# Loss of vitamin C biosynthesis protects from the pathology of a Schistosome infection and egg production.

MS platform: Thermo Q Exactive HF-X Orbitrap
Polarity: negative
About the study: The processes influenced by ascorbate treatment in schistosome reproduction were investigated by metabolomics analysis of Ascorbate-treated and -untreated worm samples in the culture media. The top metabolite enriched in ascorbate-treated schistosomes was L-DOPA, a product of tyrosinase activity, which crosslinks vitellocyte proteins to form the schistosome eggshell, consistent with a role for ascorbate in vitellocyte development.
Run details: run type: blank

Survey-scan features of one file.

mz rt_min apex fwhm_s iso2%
165.015 7.07 2.1e5 7 -
120.035 7.07 1.8e5 22 -
253.915 7.07 1.8e5 7 -
165.023 7.07 1.3e5 8 -
232.094 7.07 9.8e4 7 -
305.023 7.07 8.2e4 13 -
170.791 7.07 7.8e4 23 -
155.947 7.07 7.5e4 36 -
168.795 7.07 5.6e4 21 -
137.987 7.09 1.0e6 14 -
171.066 7.09 7.7e5 10 -
165.058 7.09 2.8e5 8 -
127.076 7.09 1.9e5 9 -
105.019 7.09 1.7e5 16 -
147.030 7.09 1.7e5 12 -
251.918 7.09 1.4e5 10 -
175.828 7.09 1.2e5 34 -
573.115 7.09 7.0e4 12 -
119.054 7.09 6.7e4 7 -
84.991 7.09 5.3e4 9 -
177.040 7.13 8.2e4 15 -
151.061 7.13 6.1e4 28 -
167.023 7.15 2.3e5 12 -
165.022 7.15 2.0e5 19 -
112.016 7.15 8.5e4 14 -
136.974 7.15 6.3e4 25 -
243.055 7.15 6.0e4 13 -
172.832 7.16 5.2e5 36 -
255.159 7.16 9.4e4 16 -
360.990 7.16 5.8e4 29 -
214.975 7.18 3.6e5 24 -
283.030 7.18 3.0e5 31 -
153.017 7.18 1.1e5 17 -
336.899 7.18 9.3e4 8 -
178.823 7.18 7.2e4 24 -
176.829 7.18 7.0e4 29 -
359.120 7.18 6.1e4 12 -
248.057 7.18 5.2e4 16 -
207.034 7.18 5.2e4 12 -
174.827 7.20 7.6e5 13 -
229.997 7.20 6.2e5 34 -
210.932 7.20 6.0e5 9 -
259.130 7.20 2.7e5 8 -
158.989 7.20 2.7e5 10 -
76.970 7.20 2.5e5 9 -
140.072 7.20 2.0e5 16 -
219.034 7.20 1.8e5 30 -
194.906 7.20 1.7e5 12 -
114.936 7.20 1.7e5 26 -
209.934 7.20 1.6e5 13 -
332.147 7.20 1.2e5 7 -
293.010 7.20 1.1e5 23 -
113.991 7.20 9.9e4 14 -
309.171 7.20 9.2e4 28 -
136.863 7.20 7.8e4 22 -
198.954 7.20 7.7e4 25 -
97.029 7.20 7.1e4 21 -
148.015 7.20 6.9e4 14 -
233.979 7.20 6.8e4 16 -
228.994 7.20 6.1e4 20 -
299.027 7.20 5.8e4 17 -
134.943 7.20 5.8e4 12 -
123.009 7.20 5.6e4 20 -
211.931 7.20 5.3e4 30 -
215.050 7.20 5.1e4 15 -
293.176 7.20 5.1e4 9 -
116.972 7.22 6.4e5 32 -
215.091 7.22 3.5e5 20 -
173.957 7.22 2.7e5 28 -
130.957 7.22 2.4e5 12 -
141.048 7.22 1.6e5 46 -
215.041 7.22 9.9e4 12 -
180.088 7.22 7.5e4 40 -
237.092 7.26 3.7e5 7 -
116.928 7.26 1.1e5 17 -
142.996 7.26 9.3e4 21 -
119.037 7.28 1.5e5 5 -
155.071 7.28 7.1e4 25 -
135.030 7.30 1.0e6 10 -
101.024 7.30 1.0e6 8 -
245.114 7.30 5.2e5 8 -
187.098 7.30 4.3e5 8 -
170.997 7.30 3.3e5 14 -
130.051 7.30 2.2e5 20 -
121.026 7.30 1.4e5 10 -
258.921 7.30 1.4e5 14 -
300.883 7.30 1.3e5 17 -
255.239 7.30 1.2e5 32 -
130.062 7.30 1.2e5 8 -
229.003 7.30 1.2e5 24 -
112.052 7.30 1.0e5 17 -
139.007 7.30 8.2e4 18 -
77.824 7.30 7.6e4 10 -
238.109 7.30 7.1e4 22 -
158.970 7.30 6.7e4 15 -
339.200 7.30 6.6e4 20 -
124.004 7.30 6.2e4 24 -
253.915 7.32 1.7e5 13 -
126.031 7.32 1.2e5 89 -
83.014 7.32 8.9e4 25 -
319.007 7.32 7.2e4 16 -
316.117 7.32 6.8e4 10 -
77.891 7.32 5.7e4 16 -
217.024 7.34 1.6e5 27 -
112.016 7.34 1.2e5 7 -
217.090 7.34 1.1e5 11 -
116.934 7.34 8.1e4 15 -
242.080 7.34 7.2e4 14 -
298.114 7.36 5.3e5 9 -
214.974 7.36 4.2e5 11 -
176.009 7.36 3.3e5 9 -
131.035 7.36 2.9e5 30 -
149.045 7.36 1.6e5 13 -
173.082 7.36 1.5e5 20 -
307.084 7.36 1.3e5 10 -
77.040 7.36 1.1e5 7 -
282.034 7.36 1.0e5 23 -
573.115 7.36 9.2e4 11 -
127.001 7.36 7.6e4 22 -
123.009 7.36 7.5e4 7 -
132.982 7.36 6.4e4 13 -
215.027 7.38 3.0e5 17 -
72.993 7.38 2.8e5 10 -
200.054 7.38 2.0e5 9 -
95.014 7.38 1.7e5 14 -
361.007 7.38 1.7e5 16 -
251.918 7.38 1.1e5 10 -
321.080 7.38 1.1e5 13 -
119.947 7.38 6.9e4 15 -
101.024 7.39 1.3e6 14 -
161.045 7.39 1.2e6 22 7
71.014 7.39 1.1e6 11 -
143.035 7.39 9.4e5 21 -
366.109 7.39 6.5e5 8 57
167.021 7.39 5.0e5 9 -
99.009 7.39 2.4e5 37 -
221.067 7.39 2.3e5 17 -
140.986 7.39 1.8e5 34 -
184.061 7.39 1.5e5 30 -
216.971 7.39 1.4e5 13 -
112.016 7.39 1.0e5 6 -
215.014 7.39 7.0e4 8 -
159.030 7.39 6.9e4 14 -
99.020 7.39 6.3e4 32 -
84.991 7.39 4.9e4 14 -
85.029 7.41 3.4e5 17 -
325.125 7.41 2.8e5 8 -
215.028 7.41 2.4e5 10 -
196.065 7.41 1.6e5 27 -
364.077 7.41 1.4e5 8 -
275.044 7.41 1.2e5 17 -
141.013 7.41 1.0e5 9 -
255.157 7.41 1.0e5 37 -
205.053 7.41 8.0e4 13 -
176.982 7.41 7.9e4 14 -
215.042 7.41 7.9e4 13 -
547.168 7.41 7.5e4 6 -
121.020 7.41 7.4e4 9 -
223.028 7.41 7.3e4 17 -
74.025 7.43 2.8e5 18 -
141.048 7.43 1.2e5 21 -
156.030 7.43 6.8e4 18 -
154.014 7.43 6.1e4 10 -
154.051 7.43 5.5e4 14 -
139.043 7.45 2.5e5 7 -
227.065 7.45 2.2e5 10 -
118.969 7.45 1.7e5 8 -
185.155 7.45 9.3e4 92 -
165.007 7.47 2.6e5 8 -
136.863 7.47 2.0e5 16 -
225.432 7.47 1.6e5 9 -
184.984 7.47 1.5e5 81 -
77.880 7.47 5.8e4 29 -
125.900 7.49 2.4e5 27 -
171.139 7.49 1.4e5 63 -
125.024 7.49 1.3e5 27 -
302.881 7.49 7.9e4 9 -
142.996 7.49 7.5e4 11 -
123.902 7.51 6.1e5 32 -
176.071 7.51 2.4e5 14 -
98.025 7.51 2.4e5 96 -
300.883 7.51 2.2e5 10 -
124.007 7.51 2.2e5 9 -
76.970 7.51 2.1e5 7 -
125.899 7.51 1.9e5 27 -
143.108 7.51 1.5e5 92 -
243.995 7.51 1.3e5 13 -
134.036 7.51 7.3e4 16 -
192.958 7.51 5.8e4 18 -
176.024 7.53 2.3e5 11 -
343.058 7.53 1.8e5 14 -
180.037 7.53 9.0e4 19 -
99.045 7.53 8.1e4 32 -
164.979 7.55 1.2e6 8 -
232.925 7.55 9.3e5 5 -
237.091 7.55 7.2e5 7 -
96.976 7.55 1.9e5 23 -
176.982 7.55 9.4e4 24 -
98.972 7.55 8.8e4 7 -
254.961 7.55 7.6e4 7 -
